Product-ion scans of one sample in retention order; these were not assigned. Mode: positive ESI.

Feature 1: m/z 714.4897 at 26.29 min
{"x": [166.976,265.962,309.278,434.196,679.468,714.489], "intensity": [0.02,0.01,0.03,0.01,0.01,1.00]}

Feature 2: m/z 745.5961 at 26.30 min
{"x": [714.489,714.993,715.496,745.596], "intensity": [0.10,0.06,0.02,1.00]}

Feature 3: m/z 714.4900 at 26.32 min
{"x": [166.975,265.964,309.279,310.283,714.490], "intensity": [0.02,0.01,0.05,0.01,1.00]}

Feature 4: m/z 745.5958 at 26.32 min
{"x": [714.489,714.991,715.492,745.595], "intensity": [0.09,0.06,0.02,1.00]}

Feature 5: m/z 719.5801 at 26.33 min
{"x": [70.065,686.450,686.955,687.457,717.453,719.580], "intensity": [0.05,0.07,0.07,0.05,0.08,1.00]}

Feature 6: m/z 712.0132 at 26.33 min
{"x": [69.070,129.988,265.962,304.972,309.280,310.283,311.286,709.585], "intensity": [0.06,0.06,0.08,0.07,1.00,0.20,0.06,0.06]}

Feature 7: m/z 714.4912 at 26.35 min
{"x": [166.976,309.280,310.283,714.490], "intensity": [0.01,0.05,0.01,1.00]}

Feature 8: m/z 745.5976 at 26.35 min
{"x": [714.489,714.991,715.493,745.596], "intensity": [0.10,0.07,0.02,1.00]}

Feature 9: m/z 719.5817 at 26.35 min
{"x": [686.450,686.954,716.997,717.455,719.581], "intensity": [0.05,0.04,0.07,0.07,1.00]}

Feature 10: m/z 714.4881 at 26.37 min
{"x": [166.976,309.279,310.282,714.489], "intensity": [0.01,0.06,0.02,1.00]}

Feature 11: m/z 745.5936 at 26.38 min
{"x": [714.489,714.991,715.493,745.595], "intensity": [0.13,0.08,0.03,1.00]}

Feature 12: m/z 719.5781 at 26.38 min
{"x": [70.065,309.278,686.444,716.997,717.454,719.580], "intensity": [0.04,0.03,0.05,0.05,0.07,1.00]}

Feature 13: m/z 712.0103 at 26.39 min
{"x": [81.069,83.086,95.087,265.963,271.152,309.279,310.283,709.466,709.584,712.014], "intensity": [0.04,0.04,0.04,0.08,0.03,1.00,0.15,0.04,0.04,0.05]}

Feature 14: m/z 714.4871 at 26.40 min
{"x": [166.975,265.963,309.279,310.283,714.489], "intensity": [0.01,0.01,0.05,0.01,1.00]}

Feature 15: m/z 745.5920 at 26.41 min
{"x": [714.488,714.991,715.493,729.579,745.595], "intensity": [0.15,0.11,0.03,0.01,1.00]}

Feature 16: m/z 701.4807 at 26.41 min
{"x": [70.065,90.976,115.086,226.952,283.263,309.278,405.348,423.359,701.481], "intensity": [0.03,0.01,0.04,0.02,0.02,0.01,0.03,0.03,1.00]}

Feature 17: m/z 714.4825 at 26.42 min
{"x": [166.975,309.279,310.283,714.489], "intensity": [0.01,0.06,0.01,1.00]}

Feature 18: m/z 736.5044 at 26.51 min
{"x": [309.279,701.482,701.983,736.504], "intensity": [0.05,0.03,0.03,1.00]}

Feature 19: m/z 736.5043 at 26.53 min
{"x": [309.280,310.284,736.504], "intensity": [0.05,0.01,1.00]}

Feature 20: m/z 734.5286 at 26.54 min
{"x": [309.280,310.284,732.603,734.526], "intensity": [1.00,0.31,0.17,0.18]}

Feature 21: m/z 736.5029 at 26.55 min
{"x": [309.280,310.283,736.503], "intensity": [0.05,0.01,1.00]}

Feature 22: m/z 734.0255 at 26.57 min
{"x": [95.085,309.279,310.283,731.593,734.023], "intensity": [0.09,1.00,0.20,0.16,0.09]}

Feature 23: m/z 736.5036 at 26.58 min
{"x": [309.280,310.283,736.503], "intensity": [0.06,0.01,1.00]}

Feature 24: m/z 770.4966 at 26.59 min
{"x": [736.504,737.005,737.507,738.009,738.509], "intensity": [1.00,0.83,0.38,0.16,0.05]}

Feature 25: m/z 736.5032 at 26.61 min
{"x": [309.280,310.284,736.503], "intensity": [0.06,0.01,1.00]}

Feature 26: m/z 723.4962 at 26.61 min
{"x": [309.279,723.496], "intensity": [0.04,1.00]}

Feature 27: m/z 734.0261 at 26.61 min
{"x": [69.070,70.065,83.086,95.085,309.280,310.284,731.485,731.595,734.026], "intensity": [0.05,0.05,0.08,0.05,1.00,0.23,0.04,0.09,0.10]}

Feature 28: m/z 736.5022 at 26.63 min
{"x": [309.279,310.282,736.502], "intensity": [0.05,0.01,1.00]}

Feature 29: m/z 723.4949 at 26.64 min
{"x": [283.264,309.279,723.494], "intensity": [0.04,0.02,1.00]}

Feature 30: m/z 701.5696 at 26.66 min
{"x": [70.065,115.087,226.952,405.348,423.360,631.468,701.570], "intensity": [0.05,0.05,0.03,0.06,0.04,0.03,1.00]}

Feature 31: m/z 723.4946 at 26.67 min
{"x": [283.264,309.279,723.496], "intensity": [0.02,0.03,1.00]}

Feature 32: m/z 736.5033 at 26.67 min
{"x": [309.280,310.283,736.502], "intensity": [0.04,0.01,1.00]}

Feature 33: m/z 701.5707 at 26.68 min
{"x": [70.065,115.087,226.952,405.349,423.360,631.468,701.570], "intensity": [0.05,0.05,0.04,0.03,0.04,0.01,1.00]}

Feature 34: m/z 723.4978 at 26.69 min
{"x": [309.281,723.496], "intensity": [0.02,1.00]}

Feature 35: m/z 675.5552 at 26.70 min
{"x": [226.952,265.963,675.554], "intensity": [0.07,0.14,1.00]}

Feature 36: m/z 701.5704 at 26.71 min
{"x": [70.065,115.087,226.952,405.349,423.360,701.569], "intensity": [0.04,0.04,0.03,0.03,0.03,1.00]}

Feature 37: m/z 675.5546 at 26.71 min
{"x": [226.951,265.962,675.553], "intensity": [0.07,0.13,1.00]}

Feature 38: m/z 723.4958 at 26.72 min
{"x": [283.262,723.495], "intensity": [0.02,1.00]}

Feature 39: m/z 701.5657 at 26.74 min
{"x": [70.065,115.087,226.953,405.347,423.359,701.568], "intensity": [0.04,0.03,0.03,0.03,0.02,1.00]}

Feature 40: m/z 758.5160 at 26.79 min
{"x": [309.279,758.515], "intensity": [0.05,1.00]}

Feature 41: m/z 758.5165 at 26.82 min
{"x": [309.280,758.515], "intensity": [0.04,1.00]}

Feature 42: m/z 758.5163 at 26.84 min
{"x": [309.280,310.283,758.516], "intensity": [0.04,0.02,1.00]}

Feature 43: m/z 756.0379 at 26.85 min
{"x": [309.280,310.283,756.035], "intensity": [1.00,0.35,0.18]}

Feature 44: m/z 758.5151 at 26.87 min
{"x": [309.279,310.284,756.540,758.516], "intensity": [0.05,0.01,0.01,1.00]}

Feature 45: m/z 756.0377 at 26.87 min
{"x": [309.280,310.282,756.041], "intensity": [1.00,0.20,0.13]}

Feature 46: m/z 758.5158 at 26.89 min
{"x": [309.279,310.282,756.537,758.516], "intensity": [0.05,0.02,0.01,1.00]}

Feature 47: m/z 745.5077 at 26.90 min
{"x": [70.065,708.961,709.469,729.576,745.508], "intensity": [0.05,0.10,0.06,0.05,1.00]}

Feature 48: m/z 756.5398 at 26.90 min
{"x": [309.280,310.283,756.539], "intensity": [1.00,0.28,0.13]}

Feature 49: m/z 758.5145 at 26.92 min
{"x": [309.279,310.283,756.538,758.516], "intensity": [0.05,0.02,0.01,1.00]}

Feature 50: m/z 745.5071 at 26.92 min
{"x": [708.965,745.508], "intensity": [0.05,1.00]}

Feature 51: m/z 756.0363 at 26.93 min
{"x": [309.280,310.283,753.496,756.037], "intensity": [1.00,0.25,0.08,0.14]}

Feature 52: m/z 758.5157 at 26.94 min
{"x": [309.279,310.283,756.037,758.515], "intensity": [0.06,0.01,0.01,1.00]}

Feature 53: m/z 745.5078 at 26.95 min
{"x": [283.264,309.279,708.966,745.507], "intensity": [0.03,0.03,0.03,1.00]}

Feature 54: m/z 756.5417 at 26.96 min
{"x": [309.279,310.283,754.499,754.578], "intensity": [1.00,0.25,0.10,0.09]}

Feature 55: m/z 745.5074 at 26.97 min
{"x": [283.263,309.277,708.963,709.466,745.508], "intensity": [0.03,0.03,0.05,0.03,1.00]}

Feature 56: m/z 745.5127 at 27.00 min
{"x": [70.065,467.323,708.968,745.509], "intensity": [0.03,0.04,0.04,1.00]}

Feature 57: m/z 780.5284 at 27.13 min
{"x": [129.987,166.976,265.964,309.279,716.451,780.529], "intensity": [0.07,0.04,0.04,0.04,0.07,1.00]}

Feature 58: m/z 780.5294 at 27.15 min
{"x": [265.964,304.973,309.279,716.454,780.529], "intensity": [0.03,0.02,0.04,0.05,1.00]}

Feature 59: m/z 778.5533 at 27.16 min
{"x": [129.987,265.963,309.280], "intensity": [0.32,0.34,1.00]}

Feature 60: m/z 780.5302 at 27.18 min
{"x": [129.988,265.962,309.279,716.450,780.529], "intensity": [0.01,0.01,0.04,0.02,1.00]}

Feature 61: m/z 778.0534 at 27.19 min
{"x": [129.988,265.963,309.279,310.284], "intensity": [0.21,0.28,1.00,0.33]}

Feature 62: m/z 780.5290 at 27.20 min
{"x": [129.987,166.975,265.963,304.973,309.279,310.283,716.452,778.050,780.529], "intensity": [0.01,0.01,0.02,0.01,0.05,0.02,0.02,0.01,1.00]}

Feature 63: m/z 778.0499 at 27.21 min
{"x": [129.988,265.961,309.279,310.282,778.049], "intensity": [0.15,0.19,1.00,0.25,0.14]}

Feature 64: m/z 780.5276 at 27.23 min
{"x": [90.977,166.975,226.951,265.964,309.280,310.283,716.452,778.552,780.529], "intensity": [0.01,0.01,0.01,0.01,0.04,0.01,0.01,0.01,1.00]}

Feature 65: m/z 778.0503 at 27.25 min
{"x": [129.987,309.279,310.283,778.053], "intensity": [0.15,1.00,0.26,0.26]}

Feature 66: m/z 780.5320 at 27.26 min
{"x": [265.963,309.280,310.285,716.449,778.555,780.528], "intensity": [0.01,0.05,0.01,0.02,0.01,1.00]}

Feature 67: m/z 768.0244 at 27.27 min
{"x": [767.521,768.022,768.524], "intensity": [1.00,0.93,0.48]}

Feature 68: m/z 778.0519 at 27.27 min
{"x": [129.988,309.279,310.282,776.008,778.050], "intensity": [0.23,1.00,0.23,0.18,0.18]}

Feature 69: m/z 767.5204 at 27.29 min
{"x": [767.520], "intensity": [1.00]}

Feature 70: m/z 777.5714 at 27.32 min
{"x": [226.952,265.962,309.280,777.573], "intensity": [0.09,0.10,0.25,1.00]}

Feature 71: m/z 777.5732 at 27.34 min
{"x": [265.963,777.572], "intensity": [0.11,1.00]}

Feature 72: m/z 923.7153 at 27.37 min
{"x": [90.977,158.964,166.975,226.952,923.716], "intensity": [0.08,0.04,0.04,0.08,1.00]}

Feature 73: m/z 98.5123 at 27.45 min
{"x": [55.934,57.935,72.937,77.999,78.999,81.937,82.997,83.996,86.006,87.004,88.004,89.002,96.010,97.010], "intensity": [0.05,0.07,0.29,0.41,0.08,0.10,0.18,0.06,0.04,1.00,0.29,0.09,0.19,0.26]}

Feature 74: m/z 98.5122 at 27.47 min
{"x": [55.934,57.935,68.993,72.937,77.999,78.999,81.937,82.996,87.004,88.004,89.002,90.948,96.009,97.010], "intensity": [0.08,0.07,0.04,0.41,0.36,0.07,0.17,0.11,1.00,0.20,0.06,0.04,0.25,0.16]}

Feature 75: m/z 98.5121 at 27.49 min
{"x": [55.934,68.993,72.937,77.999,78.999,81.937,82.997,87.004,88.004,89.002,96.009,97.010], "intensity": [0.04,0.05,0.30,0.39,0.06,0.16,0.17,1.00,0.12,0.04,0.16,0.11]}

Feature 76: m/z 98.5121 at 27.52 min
{"x": [55.934,68.993,72.937,77.999,78.999,81.937,82.996,86.006,87.004,88.004,89.002,96.009,97.010], "intensity": [0.04,0.05,0.32,0.42,0.04,0.16,0.15,0.05,1.00,0.11,0.04,0.19,0.10]}

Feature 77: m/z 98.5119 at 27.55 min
{"x": [55.935,68.993,72.937,77.999,78.999,81.937,82.997,86.007,87.004,88.004,89.002,96.010,97.000,97.010], "intensity": [0.04,0.06,0.25,0.38,0.05,0.12,0.14,0.04,1.00,0.08,0.03,0.16,0.03,0.07]}

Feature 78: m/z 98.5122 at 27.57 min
{"x": [55.934,68.993,72.937,77.999,78.998,81.937,82.997,86.006,87.004,88.005,96.009,97.000,97.009], "intensity": [0.05,0.05,0.28,0.49,0.04,0.14,0.21,0.05,1.00,0.08,0.15,0.03,0.04]}

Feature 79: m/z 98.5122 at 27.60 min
{"x": [55.934,68.993,72.937,77.999,81.937,82.996,86.006,87.004,88.005,96.009,97.010], "intensity": [0.05,0.04,0.25,0.39,0.13,0.16,0.07,1.00,0.05,0.18,0.04]}

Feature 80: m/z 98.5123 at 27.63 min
{"x": [55.934,68.994,72.937,77.999,81.937,82.997,86.006,87.004,88.004,96.009,97.010], "intensity": [0.07,0.06,0.42,0.35,0.20,0.17,0.04,1.00,0.06,0.22,0.04]}

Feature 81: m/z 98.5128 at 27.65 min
{"x": [55.934,68.993,72.937,77.999,78.999,81.937,82.997,86.007,87.004,88.004,90.948,96.010], "intensity": [0.09,0.07,0.45,0.44,0.05,0.21,0.18,0.04,1.00,0.07,0.04,0.21]}

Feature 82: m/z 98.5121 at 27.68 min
{"x": [55.934,68.994,72.937,77.999,78.999,81.938,82.997,86.006,87.004,88.004,96.010,97.010], "intensity": [0.05,0.04,0.29,0.40,0.03,0.17,0.15,0.05,1.00,0.07,0.20,0.03]}

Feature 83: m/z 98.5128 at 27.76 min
{"x": [55.935,68.994,72.937,77.999,78.999,81.937,82.997,86.007,87.004,88.004,90.948,96.009], "intensity": [0.07,0.05,0.44,0.46,0.03,0.21,0.17,0.03,1.00,0.04,0.06,0.24]}

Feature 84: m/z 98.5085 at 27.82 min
{"x": [55.934,68.993,72.937,77.999,81.937,82.996,86.006,87.004,88.005,96.009], "intensity": [0.04,0.04,0.30,0.35,0.13,0.16,0.05,1.00,0.04,0.22]}

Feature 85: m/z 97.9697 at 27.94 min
{"x": [55.934,68.994,72.937,77.999,81.937,82.996,87.004,96.010], "intensity": [0.09,0.04,0.36,0.37,0.19,0.14,1.00,0.21]}

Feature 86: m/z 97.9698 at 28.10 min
{"x": [55.934,72.937,77.999,81.938,82.996,87.004,88.005,96.009], "intensity": [0.11,0.30,0.30,0.15,0.09,1.00,0.06,0.25]}

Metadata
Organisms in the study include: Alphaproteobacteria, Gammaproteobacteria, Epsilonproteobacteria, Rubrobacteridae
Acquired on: maXis
Preparation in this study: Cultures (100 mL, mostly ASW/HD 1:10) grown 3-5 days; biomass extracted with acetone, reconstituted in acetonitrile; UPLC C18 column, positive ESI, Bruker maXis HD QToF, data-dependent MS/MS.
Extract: acetone extract of biomass
Material: bacterial cells
Method: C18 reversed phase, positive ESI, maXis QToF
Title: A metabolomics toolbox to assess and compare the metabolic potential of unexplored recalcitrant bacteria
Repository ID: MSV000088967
